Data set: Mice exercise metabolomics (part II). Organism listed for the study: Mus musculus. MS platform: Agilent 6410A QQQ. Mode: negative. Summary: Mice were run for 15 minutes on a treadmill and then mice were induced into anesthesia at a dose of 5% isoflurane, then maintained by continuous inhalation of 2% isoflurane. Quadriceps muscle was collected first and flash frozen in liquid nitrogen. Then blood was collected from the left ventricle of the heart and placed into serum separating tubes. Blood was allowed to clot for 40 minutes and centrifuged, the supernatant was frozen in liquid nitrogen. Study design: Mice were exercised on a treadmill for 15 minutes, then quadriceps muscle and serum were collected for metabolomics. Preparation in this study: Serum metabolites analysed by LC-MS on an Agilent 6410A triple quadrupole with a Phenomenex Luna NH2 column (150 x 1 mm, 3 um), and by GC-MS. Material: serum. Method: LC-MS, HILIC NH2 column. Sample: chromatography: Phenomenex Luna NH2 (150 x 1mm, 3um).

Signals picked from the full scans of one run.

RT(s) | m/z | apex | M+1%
407 | 175.044 | 2.2e4 | -
407 | 133.993 | 4.9e3 | -
408 | 805.987 | 1.7e4 | -
410 | 175.053 | 2.2e4 | 13
411 | 208.944 | 7.2e3 | -
412 | 207.079 | 1.9e4 | 13
412 | 172.967 | 4.9e3 | -
415 | 207.071 | 1.9e4 | -
415 | 143.109 | 3.4e3 | -
416 | 978.979 | 8.5e3 | -
418 | 175.045 | 2.2e4 | -
419 | 208.936 | 7.8e3 | -
420 | 157.125 | 3.9e3 | -
420 | 210.934 | 3.2e3 | -
422 | 285.102 | 5.2e3 | 21
422 | 129.094 | 3.5e3 | -
425 | 957.970 | 8.5e3 | -
426 | 955.973 | 2.5e4 | -
426 | 996.012 | 7.9e3 | -
427 | 130.995 | 5.7e3 | -
438 | 956.975 | 5.2e3 | -
441 | 255.234 | 9.9e3 | -
444 | 115.078 | 7.6e3 | 12
458 | 242.178 | 5.1e4 | 17
458 | 278.154 | 7.6e3 | 16
483 | 125.045 | 5.8e3 | -
485 | 228.162 | 3.9e3 | -
501 | 121.031 | 6.7e3 | 10
524 | 283.266 | 4.6e3 | 26
552 | 248.974 | 7.6e3 | -
574 | 134.897 | 3.4e3 | -
574 | 248.045 | 3.4e3 | -
575 | 258.922 | 3.7e3 | -
576 | 274.054 | 3.4e3 | 22
578 | 247.043 | 2.3e4 | -
578 | 261.058 | 6.5e3 | -
579 | 249.040 | 9.8e3 | -
579 | 208.936 | 9.0e3 | -
581 | 210.933 | 4.0e3 | -
611 | 966.001 | 1.4e4 | 26
